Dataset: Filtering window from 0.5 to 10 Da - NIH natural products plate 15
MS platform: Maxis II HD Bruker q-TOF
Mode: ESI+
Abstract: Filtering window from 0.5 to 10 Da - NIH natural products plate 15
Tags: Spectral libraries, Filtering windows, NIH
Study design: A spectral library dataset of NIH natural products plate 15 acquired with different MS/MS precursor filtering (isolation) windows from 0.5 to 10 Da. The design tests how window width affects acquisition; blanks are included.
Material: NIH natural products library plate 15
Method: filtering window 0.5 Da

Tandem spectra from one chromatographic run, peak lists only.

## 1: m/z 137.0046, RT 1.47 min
116.006 100
125.011 44
107.000 13
80.093 4
95.006 3
88.916 3
113.965 3
137.001 2
97.997 2
122.016 2
126.858 2
100.931 2
115.910 2

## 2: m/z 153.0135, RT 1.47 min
123.009 100
132.014 39
153.011 29
101.011 18
79.022 16
110.020 15
141.017 11
109.010 8
118.016 7
114.007 5
150.949 5
123.990 3
144.986 3
78.997 3
139.005 3
108.989 2
102.932 2
72.937 2

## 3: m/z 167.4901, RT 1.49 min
144.986 100
138.017 84
78.012 67
108.013 65
123.997 24
134.953 22
144.964 21
117.017 19
147.003 19
129.015 17
117.950 17
146.984 16
99.009 16
118.928 15
114.986 13
144.089 13
125.996 12
145.985 11

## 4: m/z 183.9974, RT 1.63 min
144.987 100
123.991 49
153.992 22
168.961 13
114.985 9
167.957 4
150.952 3
134.920 3
79.023 3
152.930 3
154.162 2
166.003 2
105.981 2
147.006 2
115.013 2
78.014 2
143.053 2
166.994 2

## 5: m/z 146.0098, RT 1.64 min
116.006 100
125.010 61
146.009 37
107.001 14
123.991 11
97.994 8
136.997 7
100.081 4
95.012 4
104.061 4
122.997 4
114.986 4
110.856 3
115.986 3
134.975 3
128.019 3
123.019 3
118.126 2

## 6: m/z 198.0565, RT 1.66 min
198.054 100
121.064 13
182.959 10
138.018 8
115.940 7
156.961 6
135.137 5
174.968 5
195.065 5
94.076 5

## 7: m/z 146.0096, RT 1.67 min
116.005 100
146.007 59
125.011 52
137.001 16
106.997 13
97.991 9
113.991 9
119.999 6
108.991 5
50.997 5
134.913 4
123.922 4
81.069 4
134.945 3
124.060 2
116.039 2
144.192 2

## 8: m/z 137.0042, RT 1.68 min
116.006 100
125.012 28
107.000 15
86.003 12
107.048 10
116.061 6
112.917 6
108.018 5
134.014 5
137.003 4
109.063 4
125.918 4
119.045 3
129.851 2

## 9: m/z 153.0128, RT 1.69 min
107.049 100
123.009 62
153.010 23
141.018 11
109.008 9
132.011 8
79.022 6
101.014 5
97.009 4
108.059 3
125.009 3
82.910 2
72.970 2
74.972 2
92.003 2
148.972 2
93.070 2
75.972 2

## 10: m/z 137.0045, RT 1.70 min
116.004 100
125.009 33
106.997 18
134.014 4
120.004 3
129.003 3
95.010 3
123.991 3
122.031 3
117.935 2

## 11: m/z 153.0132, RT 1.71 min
107.050 100
123.008 32
153.011 17
132.014 16
101.014 8
79.020 6
141.016 5
110.021 4
92.006 4
139.004 3
109.009 3
135.044 3
150.950 2
123.987 2
124.009 2
133.949 2
113.893 2
79.000 2

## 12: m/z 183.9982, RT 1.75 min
144.989 100
123.991 60
153.992 12
114.987 12
168.964 6
79.020 6
105.979 5
150.956 3
152.933 3
167.951 3
134.916 2
146.984 2
51.996 2
124.137 2
161.004 1
166.007 1
110.056 1
137.975 1

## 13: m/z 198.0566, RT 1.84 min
198.055 100
153.056 12
168.031 11
163.036 10
138.953 9
194.066 9
136.123 9
138.982 9
125.962 9
97.100 8
148.003 8
192.960 8
174.984 7
174.963 6
167.974 4

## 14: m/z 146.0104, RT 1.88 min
116.004 100
125.010 55
107.000 12
104.018 6
97.991 5
124.989 5
136.845 4
116.992 4
136.999 4
122.924 3
79.027 3
122.018 3

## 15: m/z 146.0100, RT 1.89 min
116.005 100
125.009 52
107.001 27
136.998 16
107.050 9
86.005 7
134.018 6
64.016 5
127.949 5
120.000 5
115.915 5
105.010 5
109.987 5
104.994 4
45.029 4
128.084 3
134.922 3
107.910 3

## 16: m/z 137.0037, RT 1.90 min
116.004 100
125.012 23
106.998 8
120.002 7
97.993 6
95.008 4
124.989 4
134.016 3
93.072 3
116.148 3
126.011 2
109.120 2

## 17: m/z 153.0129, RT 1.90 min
123.010 100
132.012 52
107.049 49
110.018 25
153.010 20
141.016 19
150.952 19
118.016 18
139.002 17
101.012 11
131.020 9
106.993 8
74.932 8
79.020 6
70.958 6
92.005 6
119.921 6
114.005 5

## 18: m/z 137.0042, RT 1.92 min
116.005 100
125.010 69
106.998 14
97.997 12
104.024 7
113.958 4
81.072 4
111.139 4
118.061 3
74.972 3
107.018 2
125.129 2

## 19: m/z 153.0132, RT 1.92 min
123.008 100
132.012 62
153.010 56
107.051 40
141.016 27
110.017 24
79.021 21
114.001 21
131.015 12
101.012 10
105.984 8
93.068 7
78.990 6
108.063 6
133.015 5
138.998 5
125.058 4
47.983 3

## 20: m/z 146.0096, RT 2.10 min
116.006 100
125.010 50
107.004 12
122.993 7
117.007 4
115.983 4
79.023 3
124.015 3
113.990 3
124.987 3
48.939 3
100.110 3
125.989 3
60.993 3
118.065 2
135.001 2
136.913 2

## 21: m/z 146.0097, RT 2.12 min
116.005 100
107.000 39
146.008 38
125.009 18
123.991 15
122.992 11
134.918 10
117.007 9
95.008 8
136.997 8
115.981 7
120.004 7
124.991 6
134.975 4
69.032 4
116.095 3
139.035 2

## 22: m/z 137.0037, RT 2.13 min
116.005 100
125.011 34
107.001 12
97.994 7
129.006 4
120.000 4
94.064 4
95.006 3

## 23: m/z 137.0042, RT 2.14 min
116.005 100
125.010 63
106.999 12
91.066 5
97.993 4
74.977 4
89.984 4
68.928 4
116.994 4
109.061 3
109.151 2
125.154 2

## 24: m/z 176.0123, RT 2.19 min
116.005 100
125.011 48
146.007 40
161.047 22
137.001 16
107.000 14
97.995 10
116.975 3
158.006 3
133.050 2
116.993 2
95.011 1
147.001 1
153.016 1
116.068 1

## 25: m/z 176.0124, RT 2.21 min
116.004 100
146.008 54
125.010 45
161.046 25
107.001 20
137.001 18
97.992 7
158.004 4
116.976 2
108.996 2
133.054 2
119.999 2
134.989 2
104.017 2
79.000 2
95.008 2
155.009 1
62.990 1

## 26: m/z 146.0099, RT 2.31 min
116.005 100
125.010 31
107.000 15
97.992 12
86.060 7
123.989 5
136.924 4
136.999 4
129.006 4
104.045 4
129.053 3
124.989 3
86.113 2

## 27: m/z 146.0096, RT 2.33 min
116.006 100
125.014 47
146.008 44
97.994 16
107.000 16
84.089 10
124.987 9
116.067 9
100.933 8
104.006 7
123.021 7
136.876 7
114.984 7
138.899 7
134.943 6
116.908 5
84.964 5
118.974 5

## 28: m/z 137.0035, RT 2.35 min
116.005 100
125.009 25
95.008 11
107.002 11
117.999 9
137.000 9
84.999 5
108.993 5
79.057 5
97.995 5
115.124 4
74.973 4
91.054 4
78.953 3
108.883 2

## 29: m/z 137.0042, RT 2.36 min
116.005 100
125.009 47
91.052 8
94.041 6
115.943 4

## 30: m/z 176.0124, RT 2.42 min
116.005 100
146.007 82
125.010 40
137.001 26
107.000 16
161.048 8
158.003 5
97.993 3
134.013 2
155.012 2
108.995 2
116.972 2
115.983 1
126.007 1
128.019 1
86.008 1
115.917 1

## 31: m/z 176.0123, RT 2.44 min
146.007 100
116.005 88
125.010 43
137.000 22
106.998 15
158.001 9
97.995 8
161.048 6
116.975 2
116.030 2
145.963 2
146.137 2
81.011 1

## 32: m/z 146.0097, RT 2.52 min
116.006 100
125.011 67
146.007 47
107.000 28
118.000 12
100.047 10
139.026 9
113.988 8
124.987 8
117.957 7
80.995 6
122.020 6
89.935 6
134.943 5
124.856 5

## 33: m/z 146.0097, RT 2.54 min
116.005 100
125.012 60
106.999 22
146.007 18
102.989 10
97.995 9
117.005 8
123.993 8
137.004 8
123.012 7
125.045 6
113.990 6
137.020 6
68.045 6
125.114 5
124.920 4

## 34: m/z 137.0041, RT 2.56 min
116.005 100
125.009 53
119.056 12
137.001 11
116.159 7
97.997 6
129.010 5

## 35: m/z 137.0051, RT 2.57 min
116.005 100
125.011 47
107.000 16
104.014 7
95.012 4
94.934 3
108.956 3
117.003 3
117.951 3

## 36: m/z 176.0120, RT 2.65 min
146.007 100
116.006 90
125.010 42
137.002 25
106.999 11
158.003 10
161.047 7
97.994 6
117.002 3
107.016 2
126.033 1
107.045 1
89.941 1
116.972 1
112.080 1

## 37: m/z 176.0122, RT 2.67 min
146.007 100
116.006 97
125.011 46
137.003 32
106.998 25
158.003 10
161.050 6
97.993 4
176.012 3
117.005 2
158.960 1
139.000 1
134.019 1
116.976 1
113.061 1
120.000 1
136.818 1
130.065 1

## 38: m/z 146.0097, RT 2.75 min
116.007 100
125.010 61
146.009 45
106.999 17
123.003 14
116.033 11
129.006 8
100.112 7
117.938 7
116.904 6
118.065 6
119.126 6
136.999 6
122.018 5
98.972 4

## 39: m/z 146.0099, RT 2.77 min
116.005 100
125.011 27
124.992 13
146.007 11
113.990 8
81.019 7
136.999 7
131.055 7
107.001 7
122.995 7
141.025 7
129.028 6
116.054 6
128.039 4
126.103 3
115.964 3

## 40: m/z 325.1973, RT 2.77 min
307.184 100
152.106 37
135.108 29
134.093 19
243.050 15
278.219 14
203.877 12
114.869 11
186.092 10
178.120 10
307.106 10
204.937 9
261.112 9
308.211 8
246.926 8
172.075 7
169.172 6

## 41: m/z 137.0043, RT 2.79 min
116.006 100
125.010 60
107.001 38
119.047 10
86.003 9
120.004 8
95.008 6
137.001 6
116.996 5
115.018 5
101.943 5

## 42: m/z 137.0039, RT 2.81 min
116.006 100
125.010 29
107.001 7
128.014 4
97.993 3
81.072 3
112.061 3
118.922 3
134.982 3
108.051 2

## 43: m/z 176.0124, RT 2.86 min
116.005 100
146.006 82
125.011 71
137.002 27
106.999 23
158.003 10
97.992 5
116.977 4
161.044 3
146.183 2
94.007 2
147.003 2
150.014 2
116.061 1
115.917 1
90.980 1
114.945 1
148.096 1

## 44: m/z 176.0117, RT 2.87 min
116.005 100
146.007 90
125.011 46
106.998 18
137.001 16
97.995 10
158.004 5
161.048 3
116.979 3
108.992 2
115.930 2
139.082 2
67.994 2
136.825 1
153.027 1
119.997 1
145.978 1
155.030 1

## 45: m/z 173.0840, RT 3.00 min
155.071 100
109.065 31
137.060 27
95.049 12
85.065 8
81.069 7
113.060 6
127.076 5
173.081 4
71.049 1

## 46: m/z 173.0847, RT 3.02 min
155.071 100
109.065 30
137.060 27
95.049 12
127.076 6
81.070 5
85.066 5
113.059 3
173.082 3

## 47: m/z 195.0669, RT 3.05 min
195.063 100
177.055 11
166.996 4
177.097 4
151.000 3
163.044 3
120.078 3
177.158 3
135.042 2
149.130 2
136.044 2
109.078 2
163.079 2
185.003 2
138.062 1

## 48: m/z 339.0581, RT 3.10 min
243.026 100
147.045 91
261.036 25
111.047 4
58.967 4
65.992 3
241.224 3
242.978 2
243.254 2
241.184 2
233.030 1
244.020 1

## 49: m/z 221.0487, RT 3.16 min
163.040 100
203.036 60
181.011 22
160.015 19
199.035 18
161.002 16
163.079 16
212.029 16
210.034 13
134.957 12
134.973 12
179.944 11
193.018 11
211.029 8

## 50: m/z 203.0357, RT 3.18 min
143.071 100
175.134 51
180.983 48
163.036 46
167.105 46
179.990 43
157.096 38
153.815 37
185.095 37
83.967 31

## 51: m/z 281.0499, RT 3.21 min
101.002 100
203.031 91
263.240 11
163.034 9
79.032 9
151.117 9
221.044 6
100.081 5
220.962 5
119.015 4

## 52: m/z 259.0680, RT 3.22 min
163.040 100
79.021 28
181.052 27
163.070 6
255.023 3
162.974 2
220.029 2
160.058 2
180.994 2
182.041 2
105.069 1
100.079 1
237.020 1
229.042 1
160.994 1
181.101 1
183.118 1

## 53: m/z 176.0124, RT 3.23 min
116.005 100
146.007 66
137.004 29
125.009 19
106.998 18
97.994 14
176.015 5
158.002 5
104.953 3
139.000 3
146.120 3
155.015 3
129.017 3
117.005 2
126.011 2
157.959 2
115.921 2
169.936 2

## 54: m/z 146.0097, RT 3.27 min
116.005 100
146.007 69
106.996 30
125.009 29
124.989 20
113.056 10
115.938 10
128.043 8
122.018 7
128.109 6
107.987 5
136.971 4

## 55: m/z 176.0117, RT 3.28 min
116.005 100
146.006 87
125.010 41
137.002 17
158.007 7
106.999 7
91.864 3
95.008 2
155.062 2
147.008 2
120.004 2
79.022 2
148.107 2
97.993 1
150.978 1
149.105 1
97.915 1

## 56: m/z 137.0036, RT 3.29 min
116.003 100
125.010 83
107.000 26
95.010 16
117.009 8
111.840 7
109.099 6
125.991 6
128.999 6

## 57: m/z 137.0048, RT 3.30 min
116.006 100
125.010 57
106.999 35
108.996 8
107.900 8
117.996 6
119.069 6
125.973 6
81.044 5
95.012 5
129.008 5
105.069 5
135.005 4
106.979 4
109.064 4
134.982 3
102.945 3
108.007 3

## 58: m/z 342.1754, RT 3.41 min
297.111 100
265.085 74
299.120 26
237.090 14
209.009 13
279.101 13
267.092 11
144.032 10
335.094 10
181.098 9
310.161 8
202.964 8
219.080 7
239.025 7

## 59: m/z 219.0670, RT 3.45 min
140.995 100
159.016 83
79.023 50
61.011 45
196.957 44
147.078 38
178.953 38
157.051 35
163.128 35
201.003 24

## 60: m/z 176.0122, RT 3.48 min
116.005 100
146.008 61
137.001 29
125.010 25
106.999 18
158.003 10
176.010 8
97.994 7
130.091 4
157.968 3
159.047 3
112.843 3
155.012 3
126.009 2
55.925 2
85.095 2
139.014 2
165.022 2
